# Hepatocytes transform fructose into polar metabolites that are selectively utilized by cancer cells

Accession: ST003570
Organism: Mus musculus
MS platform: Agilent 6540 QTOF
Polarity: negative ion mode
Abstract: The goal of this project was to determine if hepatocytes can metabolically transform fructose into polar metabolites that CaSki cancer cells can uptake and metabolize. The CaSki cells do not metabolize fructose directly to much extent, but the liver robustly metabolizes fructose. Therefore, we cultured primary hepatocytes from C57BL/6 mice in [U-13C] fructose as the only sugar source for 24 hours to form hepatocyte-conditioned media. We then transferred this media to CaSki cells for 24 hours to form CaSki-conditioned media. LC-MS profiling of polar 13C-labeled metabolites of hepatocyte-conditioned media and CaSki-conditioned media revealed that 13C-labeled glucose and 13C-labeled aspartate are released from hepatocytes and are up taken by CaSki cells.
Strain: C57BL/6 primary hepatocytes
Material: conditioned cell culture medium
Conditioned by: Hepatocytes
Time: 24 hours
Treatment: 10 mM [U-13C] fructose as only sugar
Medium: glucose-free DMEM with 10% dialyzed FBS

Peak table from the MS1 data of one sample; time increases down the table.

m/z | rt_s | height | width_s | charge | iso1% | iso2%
324.857 | 823 | 5.9e2 | 4 | - | - | -
306.967 | 824 | 1.4e3 | 16 | - | - | -
144.911 | 824 | 1.3e3 | 10 | - | - | -
490.970 | 824 | 1.1e3 | 14 | - | - | -
228.878 | 824 | 1.0e3 | 6 | - | - | -
552.914 | 824 | 5.6e2 | 10 | - | - | -
113.938 | 825 | 1.4e3 | 14 | - | - | -
502.918 | 825 | 9.3e2 | 9 | - | - | -
286.924 | 825 | 8.5e2 | 9 | - | - | -
341.314 | 825 | 7.5e2 | 21 | - | - | -
936.876 | 825 | 6.5e2 | 52 | - | - | -
703.632 | 826 | 1.3e3 | 17 | - | - | -
224.869 | 826 | 8.9e2 | 12 | - | - | -
335.908 | 826 | 6.5e2 | 9 | - | - | -
252.937 | 827 | 9.7e2 | 55 | - | - | -
461.252 | 827 | 7.4e2 | 26 | - | - | -
98.964 | 827 | 5.6e2 | 29 | - | - | -
245.884 | 828 | 1.1e3 | 36 | - | - | -
193.019 | 828 | 1.0e3 | 9 | - | - | -
351.817 | 831 | 1.1e3 | 35 | - | - | -
315.855 | 831 | 7.7e2 | 11 | - | - | -
90.972 | 832 | 7.1e2 | 33 | - | - | -
341.308 | 832 | 6.4e2 | 8 | - | - | -
368.983 | 832 | 6.0e2 | 15 | - | - | -
448.893 | 833 | 9.8e2 | 21 | - | - | -
230.990 | 833 | 9.6e2 | 7 | - | - | -
129.013 | 833 | 6.6e2 | 9 | - | - | -
290.989 | 833 | 5.9e2 | 9 | - | - | -
348.869 | 833 | 5.9e2 | 11 | - | - | -
140.983 | 834 | 1.2e3 | 16 | - | - | -
95.983 | 834 | 7.6e2 | 15 | - | - | -
878.818 | 834 | 7.1e2 | 52 | - | - | -
614.934 | 834 | 6.7e2 | 17 | - | - | -
123.903 | 835 | 1.1e3 | 15 | - | - | -
550.842 | 835 | 8.2e2 | 32 | - | - | -
166.983 | 835 | 6.3e2 | 23 | - | - | -
194.871 | 835 | 6.1e2 | 23 | - | - | -
372.979 | 835 | 5.7e2 | 8 | - | - | -
210.996 | 836 | 1.1e3 | 8 | - | - | -
726.801 | 836 | 9.3e2 | 20 | - | - | -
107.935 | 836 | 5.6e2 | 10 | - | - | -
430.291 | 837 | 1.8e3 | 112 | - | - | -
351.926 | 837 | 1.4e3 | 20 | - | - | -
241.001 | 837 | 1.2e3 | 40 | - | - | -
103.005 | 837 | 1.0e3 | 72 | - | - | -
194.930 | 837 | 8.5e2 | 15 | - | - | -
198.991 | 837 | 5.6e2 | 9 | - | - | -
564.936 | 838 | 8.3e2 | 22 | - | - | -
900.791 | 838 | 7.7e2 | 11 | - | - | -
444.973 | 839 | 1.2e3 | 20 | - | - | -
252.935 | 839 | 9.8e2 | 9 | - | - | -
528.888 | 839 | 7.4e2 | 38 | - | - | -
330.907 | 839 | 6.9e2 | 8 | - | - | -
388.973 | 840 | 1.6e3 | 92 | - | - | -
193.023 | 840 | 1.5e3 | 21 | - | - | -
900.807 | 840 | 7.6e2 | 18 | - | - | -
194.928 | 841 | 1.1e3 | 5 | - | - | -
448.898 | 841 | 1.1e3 | 18 | - | - | -
253.001 | 841 | 8.6e2 | 14 | - | - | -
346.863 | 841 | 7.6e2 | 6 | - | - | -
372.906 | 842 | 1.3e3 | 74 | - | - | -
95.980 | 842 | 8.6e2 | 6 | - | - | -
358.913 | 842 | 5.9e2 | 20 | - | - | -
280.996 | 843 | 9.5e2 | 12 | - | - | -
147.032 | 843 | 8.8e2 | 40 | - | - | -
304.977 | 844 | 6.3e2 | 6 | - | - | -
226.003 | 844 | 5.7e2 | 13 | - | - | -
392.880 | 845 | 1.3e3 | 105 | - | - | -
140.985 | 845 | 9.4e2 | 16 | - | - | -
194.991 | 846 | 1.4e3 | 70 | - | - | -
60.994 | 846 | 1.1e3 | 91 | - | - | -
118.999 | 846 | 6.5e2 | 7 | - | - | -
351.815 | 847 | 1.3e3 | 31 | - | - | -
226.989 | 847 | 9.6e2 | 12 | - | - | -
374.878 | 847 | 6.3e2 | 23 | - | - | -
220.922 | 847 | 5.9e2 | 23 | - | - | -
194.931 | 848 | 1.1e3 | 13 | - | - | -
438.971 | 848 | 1.1e3 | 33 | - | - | -
104.000 | 848 | 6.2e2 | 31 | - | - | -
160.947 | 849 | 7.0e2 | 12 | - | - | -
348.875 | 849 | 6.8e2 | 8 | - | - | -
358.908 | 849 | 5.8e2 | 43 | - | - | -
562.876 | 850 | 9.9e2 | 27 | - | - | -
112.985 | 850 | 7.9e2 | 7 | - | - | -
87.007 | 850 | 6.7e2 | 47 | - | - | -
341.315 | 850 | 6.1e2 | 27 | - | - | -
241.004 | 851 | 9.5e2 | 8 | - | - | -
348.869 | 851 | 6.7e2 | 14 | - | - | -
352.940 | 852 | 1.4e3 | 20 | - | - | -
703.635 | 852 | 1.3e3 | 87 | - | - | -
140.983 | 852 | 1.1e3 | 29 | - | - | -
115.008 | 852 | 8.1e2 | 6 | - | - | -
330.908 | 852 | 6.9e2 | 13 | - | - | -
128.039 | 852 | 6.1e2 | 10 | - | - | -
268.996 | 853 | 6.5e2 | 7 | - | - | -
111.009 | 854 | 1.2e3 | 37 | - | - | -
240.999 | 854 | 8.8e2 | 6 | - | - | -
612.757 | 854 | 7.8e2 | 6 | - | - | -
328.909 | 855 | 1.4e3 | 75 | - | - | -
134.019 | 856 | 6.6e2 | 12 | - | - | -
95.981 | 857 | 1.0e3 | 16 | - | - | -
173.007 | 857 | 1.0e3 | 33 | - | - | -
193.024 | 860 | 1.6e3 | 17 | - | - | -
290.996 | 861 | 6.3e2 | 10 | - | - | -
253.000 | 861 | 6.0e2 | 18 | - | - | -
178.009 | 862 | 9.5e2 | 37 | - | - | -
234.931 | 863 | 1.2e3 | 23 | - | - | -
226.989 | 863 | 1.0e3 | 12 | - | - | -
352.315 | 863 | 8.3e2 | 10 | - | - | -
58.030 | 865 | 9.6e2 | 20 | - | - | -
372.966 | 865 | 5.7e2 | 5 | - | - | -
196.977 | 866 | 1.5e3 | 7 | - | - | -
252.938 | 866 | 8.9e2 | 22 | - | - | -
514.940 | 866 | 7.8e2 | 6 | - | - | -
180.993 | 867 | 7.7e2 | 7 | - | - | -
214.940 | 867 | 6.6e2 | 26 | - | - | -
235.011 | 867 | 5.9e2 | 5 | - | - | -
104.001 | 868 | 6.4e2 | 13 | - | - | -
490.969 | 869 | 1.3e3 | 38 | - | - | -
288.906 | 869 | 8.1e2 | 8 | - | - | -
118.996 | 869 | 5.6e2 | 7 | - | - | -
280.991 | 870 | 1.3e3 | 21 | - | - | -
374.876 | 870 | 7.4e2 | 12 | - | - | -
268.997 | 870 | 6.4e2 | 25 | - | - | -
292.946 | 870 | 5.6e2 | 11 | - | - | -
225.008 | 871 | 2.0e3 | 17 | - | - | -
444.977 | 871 | 9.9e2 | 33 | - | - | -
114.937 | 871 | 6.1e2 | 6 | - | - | -
160.951 | 872 | 6.7e2 | 22 | - | - | -
392.878 | 873 | 1.4e3 | 14 | - | - | -
117.016 | 873 | 1.2e3 | 6 | - | - | -
528.885 | 873 | 6.5e2 | 15 | - | - | -
518.278 | 873 | 6.3e2 | 14 | - | - | -
490.970 | 874 | 1.2e3 | 53 | - | - | -
95.985 | 874 | 7.5e2 | 10 | - | - | -
564.837 | 874 | 5.6e2 | 23 | - | - | -
579.800 | 875 | 9.5e2 | 70 | - | - | -
562.876 | 875 | 9.4e2 | 10 | - | - | -
210.986 | 875 | 6.0e2 | 14 | - | - | -
382.980 | 875 | 5.6e2 | 8 | - | - | -
351.817 | 876 | 1.1e3 | 43 | - | - | -
90.972 | 876 | 7.4e2 | 78 | - | - | -
388.878 | 876 | 5.9e2 | 13 | - | - | -
936.868 | 876 | 5.8e2 | 25 | - | - | -
351.928 | 877 | 1.4e3 | 66 | - | - | -
274.920 | 877 | 1.2e3 | 4 | - | - | -
119.000 | 877 | 6.7e2 | 5 | - | - | -
324.984 | 878 | 1.6e3 | 8 | - | - | -
245.882 | 878 | 1.1e3 | 34 | - | - | -
161.010 | 878 | 9.3e2 | 25 | - | - | -
239.982 | 878 | 8.6e2 | 16 | - | - | -
528.893 | 878 | 7.6e2 | 35 | - | - | -
114.936 | 878 | 6.2e2 | 12 | - | - | -
429.290 | 878 | 6.2e2 | 16 | - | - | -
194.869 | 878 | 6.2e2 | 8 | - | - | -
128.039 | 878 | 6.0e2 | 11 | - | - | -
315.855 | 878 | 5.7e2 | 9 | - | - | -
140.980 | 879 | 9.2e2 | 7 | - | - | -
294.183 | 879 | 6.8e2 | 43 | - | - | -
234.928 | 881 | 1.1e3 | 12 | - | - | -
170.998 | 881 | 8.5e2 | 57 | - | - | -
150.998 | 881 | 7.9e2 | 105 | - | - | -
527.892 | 881 | 7.8e2 | 49 | - | - | -
112.985 | 881 | 7.3e2 | 65 | - | - | -
95.982 | 882 | 8.8e2 | 52 | - | - | -
514.940 | 882 | 7.0e2 | 8 | - | - | -
196.869 | 882 | 6.0e2 | 15 | - | - | -
357.030 | 883 | 1.4e3 | 9 | - | - | -
194.931 | 883 | 1.2e3 | 38 | - | - | -
129.018 | 883 | 6.5e2 | 7 | - | - | -
288.903 | 884 | 7.6e2 | 23 | - | - | -
147.030 | 884 | 6.1e2 | 8 | - | - | -
590.824 | 885 | 1.4e3 | 11 | - | - | -
550.841 | 885 | 8.6e2 | 39 | - | - | -
414.854 | 885 | 6.6e2 | 14 | - | - | -
234.933 | 886 | 1.2e3 | 11 | - | - | -
254.001 | 886 | 7.2e2 | 7 | - | - | -
149.010 | 887 | 1.1e3 | 71 | - | - | -
117.017 | 887 | 9.6e2 | 10 | - | - | -
290.994 | 887 | 6.2e2 | 14 | - | - | -
98.966 | 887 | 6.2e2 | 34 | - | - | -
514.934 | 888 | 6.4e2 | 6 | - | - | -
212.974 | 889 | 1.8e3 | 18 | - | - | -
448.894 | 889 | 1.0e3 | 39 | - | - | -
115.005 | 889 | 9.5e2 | 81 | - | - | -
282.991 | 889 | 6.3e2 | 18 | - | - | -
330.911 | 890 | 7.2e2 | 25 | - | - | -
222.995 | 890 | 6.6e2 | 15 | - | - | -
374.883 | 890 | 6.0e2 | 12 | - | - | -
900.802 | 891 | 7.5e2 | 37 | - | - | -
740.808 | 891 | 5.8e2 | 10 | - | - | -
194.989 | 892 | 1.4e3 | 33 | - | - | -
173.006 | 892 | 8.4e2 | 21 | - | - | -
348.871 | 892 | 8.3e2 | 43 | - | - | -
281.934 | 892 | 5.7e2 | 7 | - | - | -
252.935 | 893 | 1.1e3 | 24 | - | - | -
240.998 | 893 | 1.1e3 | 33 | - | - | -
140.984 | 893 | 9.7e2 | 11 | - | - | -
372.904 | 893 | 9.1e2 | 10 | - | - | -
84.010 | 893 | 6.9e2 | 13 | - | - | -
120.995 | 893 | 6.6e2 | 69 | - | - | -
329.028 | 894 | 1.4e3 | 7 | - | - | -
564.931 | 895 | 6.3e2 | 24 | - | - | -
392.880 | 896 | 1.7e3 | 31 | - | - | -
528.885 | 897 | 6.0e2 | 15 | - | - | -
342.310 | 898 | 2.0e3 | 98 | 2 | 22 | -
329.032 | 898 | 9.3e2 | 7 | - | - | -
180.994 | 898 | 5.6e2 | 7 | - | - | -
372.904 | 899 | 1.0e3 | 51 | - | - | -
283.267 | 899 | 9.3e2 | 34 | - | - | -
268.993 | 899 | 7.0e2 | 16 | - | - | -
114.937 | 899 | 5.8e2 | 22 | - | - | -
140.986 | 900 | 8.7e2 | 8 | - | - | -
117.955 | 900 | 6.4e2 | 39 | - | - | -
256.934 | 900 | 6.3e2 | 8 | - | - | -
374.877 | 900 | 5.9e2 | 8 | - | - | -
461.253 | 900 | 5.6e2 | 14 | - | - | -
234.929 | 901 | 1.3e3 | 12 | - | - | -
388.969 | 901 | 1.2e3 | 18 | - | - | -
726.802 | 901 | 1.1e3 | 38 | - | - | -
352.320 | 902 | 7.6e2 | 20 | - | - | -
358.908 | 902 | 5.7e2 | 28 | - | - | -
196.939 | 903 | 1.7e3 | 12 | - | - | -
444.977 | 903 | 9.5e2 | 51 | - | - | -
340.987 | 903 | 7.7e2 | 8 | - | - | -
208.020 | 903 | 7.3e2 | 16 | - | - | -
118.998 | 903 | 7.2e2 | 48 | - | - | -
205.005 | 903 | 5.9e2 | 12 | - | - | -
338.976 | 904 | 1.6e3 | 68 | - | - | -
196.944 | 904 | 1.3e3 | 17 | - | - | -
280.995 | 904 | 1.2e3 | 13 | - | - | -
514.934 | 904 | 8.7e2 | 10 | - | - | -
178.010 | 905 | 6.9e2 | 12 | - | - | -
253.000 | 906 | 1.5e3 | 14 | - | - | -
230.991 | 906 | 1.1e3 | 65 | - | - | -
514.941 | 906 | 7.2e2 | 24 | - | - | -
428.963 | 906 | 6.9e2 | 8 | - | - | -
84.011 | 907 | 5.8e2 | 21 | - | - | -
724.831 | 909 | 1.1e3 | 6 | - | - | -
214.941 | 910 | 7.9e2 | 10 | - | - | -
318.860 | 912 | 1.9e3 | 12 | - | - | -
245.882 | 912 | 9.3e2 | 40 | - | - | -
180.991 | 912 | 6.9e2 | 18 | - | - | -
104.002 | 912 | 6.0e2 | 61 | - | - | -
178.006 | 912 | 5.8e2 | 13 | - | - | -
230.989 | 913 | 1.2e3 | 27 | - | - | -
173.012 | 914 | 1.0e3 | 8 | - | - | -
494.972 | 914 | 6.0e2 | 29 | - | - | -
324.982 | 915 | 1.8e3 | 19 | - | - | -
294.183 | 915 | 6.8e2 | 8 | - | - | -
196.940 | 916 | 1.5e3 | 4 | - | - | -
200.955 | 917 | 1.0e3 | 14 | - | - | -
60.994 | 917 | 1.0e3 | 27 | - | - | -
240.998 | 917 | 9.3e2 | 26 | - | - | -
111.008 | 918 | 1.2e3 | 17 | - | - | -
147.034 | 918 | 1.1e3 | 7 | - | - | -
125.903 | 918 | 7.9e2 | 14 | - | - | -
129.017 | 918 | 6.7e2 | 8 | - | - | -
255.234 | 921 | 1.3e3 | 12 | - | - | -
1024.926 | 921 | 5.8e2 | 19 | - | - | -
193.025 | 922 | 1.9e3 | 25 | - | - | -
226.000 | 922 | 6.5e2 | 12 | - | - | -
340.992 | 924 | 6.6e2 | 10 | - | - | -
161.048 | 925 | 5.9e2 | 8 | - | - | -
194.871 | 926 | 6.7e2 | 35 | - | - | -
726.814 | 926 | 6.6e2 | 10 | - | - | -
372.971 | 928 | 6.5e2 | 11 | - | - | -
252.938 | 930 | 1.2e3 | 42 | - | - | -
351.813 | 930 | 8.0e2 | 25 | - | - | -
374.882 | 930 | 6.8e2 | 63 | - | - | -
322.987 | 930 | 5.6e2 | 13 | - | - | -
200.959 | 931 | 9.1e2 | 11 | - | - | -
283.265 | 931 | 8.3e2 | 6 | - | - | -
178.009 | 931 | 6.7e2 | 4 | - | - | -
328.907 | 932 | 1.2e3 | 27 | - | - | -
430.297 | 932 | 9.4e2 | 14 | - | - | -
160.949 | 932 | 6.1e2 | 13 | - | - | -
350.318 | 933 | 1.1e3 | 9 | - | - | -
288.906 | 934 | 7.6e2 | 11 | - | - | -
564.939 | 935 | 7.6e2 | 12 | - | - | -
171.000 | 935 | 6.6e2 | 7 | - | - | -
112.939 | 937 | 1.2e3 | 43 | - | - | -
488.966 | 937 | 7.5e2 | 51 | - | - | -
253.002 | 937 | 5.9e2 | 9 | - | - | -
683.273 | 938 | 7.9e2 | 40 | - | - | -
173.009 | 938 | 6.7e2 | 7 | - | - | -
200.956 | 939 | 1.0e3 | 15 | - | - | -
107.936 | 939 | 7.6e2 | 142 | - | - | -
527.890 | 939 | 6.5e2 | 17 | - | - | -
119.001 | 939 | 6.0e2 | 11 | - | - | -
390.985 | 939 | 5.6e2 | 9 | - | - | -
388.970 | 940 | 1.3e3 | 13 | - | - | -
438.970 | 940 | 1.1e3 | 91 | - | - | -
330.911 | 940 | 8.3e2 | 27 | - | - | -
352.315 | 940 | 5.7e2 | 13 | - | - | -
196.942 | 941 | 1.7e3 | 23 | - | - | -
194.993 | 941 | 1.1e3 | 7 | - | - | -
579.802 | 941 | 5.6e2 | 25 | - | - | -
352.925 | 942 | 1.3e3 | 10 | - | - | -
180.991 | 942 | 7.2e2 | 9 | - | - | -
294.183 | 942 | 6.3e2 | 53 | - | - | -
338.974 | 943 | 1.4e3 | 39 | - | - | -
724.838 | 943 | 1.3e3 | 40 | - | - | -
198.960 | 943 | 1.0e3 | 10 | - | - | -
60.993 | 943 | 7.2e2 | 12 | - | - | -
256.937 | 943 | 7.1e2 | 7 | - | - | -
87.008 | 943 | 6.9e2 | 22 | - | - | -
238.892 | 943 | 6.8e2 | 6 | - | - | -
448.896 | 945 | 1.1e3 | 41 | - | - | -
282.988 | 945 | 6.9e2 | 29 | - | - | -
528.889 | 945 | 6.7e2 | 33 | - | - | -
274.888 | 946 | 2.0e3 | 14 | - | - | -
430.291 | 946 | 9.0e2 | 8 | - | - | -
214.942 | 947 | 7.7e2 | 17 | - | - | -
208.019 | 947 | 5.7e2 | 17 | - | - | -
290.994 | 948 | 6.1e2 | 18 | - | - | -
173.108 | 949 | 1.0e3 | 19 | - | - | -
178.009 | 949 | 6.9e2 | 20 | - | - | -
564.941 | 949 | 6.5e2 | 5 | - | - | -
252.998 | 949 | 6.3e2 | 17 | - | - | -
726.805 | 950 | 1.1e3 | 94 | - | - | -
982.007 | 950 | 7.7e2 | 7 | - | - | -
90.971 | 950 | 6.3e2 | 5 | - | - | -
348.875 | 950 | 6.1e2 | 18 | - | - | -
245.884 | 951 | 7.7e2 | 5 | - | - | -
210.990 | 951 | 5.9e2 | 8 | - | - | -
140.983 | 952 | 1.1e3 | 53 | - | - | -
351.928 | 954 | 1.5e3 | 43 | - | - | -
283.267 | 954 | 9.9e2 | 30 | - | - | -
170.998 | 954 | 6.1e2 | 10 | - | - | -
438.973 | 954 | 1.1e3 | 20 | - | - | -
240.999 | 954 | 1.1e3 | 29 | - | - | -
936.873 | 954 | 5.6e2 | 36 | - | - | -
128.037 | 955 | 5.8e2 | 17 | - | - | -
392.879 | 956 | 1.6e3 | 73 | - | - | -
330.913 | 957 | 8.2e2 | 11 | - | - | -
90.974 | 957 | 8.2e2 | 16 | - | - | -
494.975 | 957 | 5.6e2 | 15 | - | - | -
281.939 | 959 | 7.3e2 | 6 | - | - | -
564.931 | 959 | 6.8e2 | 7 | - | - | -
194.993 | 960 | 1.0e3 | 7 | - | - | -
234.935 | 961 | 1.4e3 | 12 | - | - | -
372.902 | 961 | 9.5e2 | 19 | - | - | -
550.840 | 961 | 8.6e2 | 23 | - | - | -
147.034 | 961 | 5.9e2 | 15 | - | - | -
388.972 | 962 | 1.2e3 | 25 | - | - | -
60.995 | 962 | 9.9e2 | 47 | - | - | -
125.901 | 962 | 9.1e2 | 30 | - | - | -
288.904 | 962 | 7.6e2 | 16 | - | - | -
222.997 | 962 | 5.8e2 | 12 | - | - | -
338.976 | 963 | 1.5e3 | 38 | - | - | -
194.930 | 963 | 1.2e3 | 17 | - | - | -
352.941 | 963 | 1.0e3 | 5 | - | - | -
140.987 | 963 | 9.3e2 | 6 | - | - | -
330.909 | 963 | 8.8e2 | 19 | - | - | -
112.985 | 963 | 6.9e2 | 27 | - | - | -
118.997 | 963 | 6.6e2 | 26 | - | - | -
173.003 | 964 | 8.0e2 | 8 | - | - | -
282.985 | 964 | 6.2e2 | 10 | - | - | -
900.805 | 965 | 7.7e2 | 30 | - | - | -
703.637 | 965 | 6.7e2 | 47 | - | - | -
115.004 | 966 | 7.9e2 | 45 | - | - | -
614.927 | 967 | 6.8e2 | 28 | - | - | -
170.996 | 968 | 8.2e2 | 13 | - | - | -
283.271 | 968 | 7.2e2 | 10 | - | - | -
120.995 | 968 | 6.4e2 | 32 | - | - | -
178.011 | 968 | 5.7e2 | 15 | - | - | -
501.147 | 968 | 5.6e2 | 17 | - | - | -
351.927 | 969 | 1.3e3 | 25 | - | - | -
114.938 | 969 | 6.0e2 | 29 | - | - | -
128.036 | 969 | 5.9e2 | 24 | - | - | -
230.989 | 970 | 1.1e3 | 44 | - | - | -
372.907 | 970 | 8.6e2 | 29 | - | - | -
514.943 | 970 | 7.6e2 | 59 | - | - | -
527.892 | 970 | 6.8e2 | 49 | - | - | -
234.932 | 971 | 1.6e3 | 62 | - | - | -
194.873 | 972 | 5.8e2 | 14 | - | - | -
352.927 | 973 | 1.4e3 | 7 | - | - | -
388.976 | 973 | 1.1e3 | 13 | - | - | -
564.934 | 973 | 6.5e2 | 5 | - | - | -
107.939 | 973 | 6.4e2 | 8 | - | - | -
294.179 | 973 | 5.8e2 | 18 | - | - | -
245.879 | 974 | 7.9e2 | 9 | - | - | -
196.941 | 975 | 1.4e3 | 9 | - | - | -
252.939 | 975 | 1.3e3 | 24 | - | - | -
490.969 | 975 | 1.2e3 | 66 | - | - | -
103.005 | 975 | 9.2e2 | 85 | - | - | -
252.997 | 975 | 7.7e2 | 13 | - | - | -
374.884 | 975 | 6.9e2 | 6 | - | - | -
900.795 | 975 | 6.3e2 | 34 | - | - | -
200.957 | 976 | 1.0e3 | 37 | - | - | -
58.030 | 976 | 9.1e2 | 25 | - | - | -
488.967 | 977 | 9.0e2 | 54 | - | - | -
115.005 | 977 | 7.0e2 | 28 | - | - | -
350.316 | 979 | 1.2e3 | 76 | - | - | -
351.811 | 979 | 7.5e2 | 6 | - | - | -
173.009 | 979 | 7.2e2 | 16 | - | - | -
430.293 | 980 | 8.1e2 | 52 | - | - | -
514.938 | 980 | 7.7e2 | 36 | - | - | -
196.870 | 980 | 6.2e2 | 59 | - | - | -
